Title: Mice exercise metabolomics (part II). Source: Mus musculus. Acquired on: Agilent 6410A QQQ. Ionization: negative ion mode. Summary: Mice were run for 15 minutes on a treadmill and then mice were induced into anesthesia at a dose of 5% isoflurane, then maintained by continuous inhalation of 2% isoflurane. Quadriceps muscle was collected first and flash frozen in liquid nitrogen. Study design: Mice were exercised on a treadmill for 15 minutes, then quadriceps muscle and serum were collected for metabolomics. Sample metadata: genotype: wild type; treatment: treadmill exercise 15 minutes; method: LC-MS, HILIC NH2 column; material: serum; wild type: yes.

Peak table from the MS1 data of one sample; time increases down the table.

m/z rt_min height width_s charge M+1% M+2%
265.214 4.05 1.1e3 17 - - -
270.248 4.05 8.9e2 7 - - -
310.281 4.07 1.1e3 12 - - -
298.247 4.09 2.8e3 20 - - -
152.044 4.09 1.5e3 20 - - -
218.036 4.09 1.2e3 38 - - -
136.891 4.09 8.5e2 14 - - -
275.201 4.10 2.0e3 14 1 20 -
243.062 4.10 1.1e3 41 - - -
136.893 4.10 9.8e2 15 - - -
312.147 4.12 1.1e3 7 - - -
230.986 4.12 1.1e3 42 - - -
143.035 4.12 1.1e3 19 - - -
369.120 4.14 2.9e3 20 1 19 -
252.207 4.14 9.6e2 14 - - -
343.228 4.15 2.2e3 21 1 29 -
239.200 4.19 2.2e3 19 1 23 -
114.031 4.19 1.1e3 38 - - -
295.229 4.20 3.2e3 22 1 26 -
898.318 4.22 1.4e3 75 - - -
187.008 4.24 3.3e3 13 - - -
399.116 4.24 1.1e3 19 - - -
511.300 4.24 1.0e3 10 - - -
555.272 4.25 1.9e3 20 1 43 -
395.291 4.27 2.0e3 20 1 26 -
249.187 4.27 9.5e2 11 - - -
510.291 4.29 1.5e3 20 - - -
146.000 4.30 1.0e3 21 - - -
746.512 4.30 1.0e3 71 - - -
212.066 4.35 2.0e3 76 - - -
195.139 4.35 1.5e3 19 - - -
333.220 4.35 1.3e3 24 - - -
399.112 4.35 1.3e3 11 - - -
226.184 4.35 8.3e2 23 - - -
896.320 4.37 1.8e3 69 - - -
319.227 4.39 2.4e3 19 1 30 -
762.508 4.39 1.4e3 85 1 59 -
208.070 4.39 1.4e3 27 - - -
766.539 4.39 8.1e2 57 1 41 -
240.131 4.40 8.6e2 6 - - -
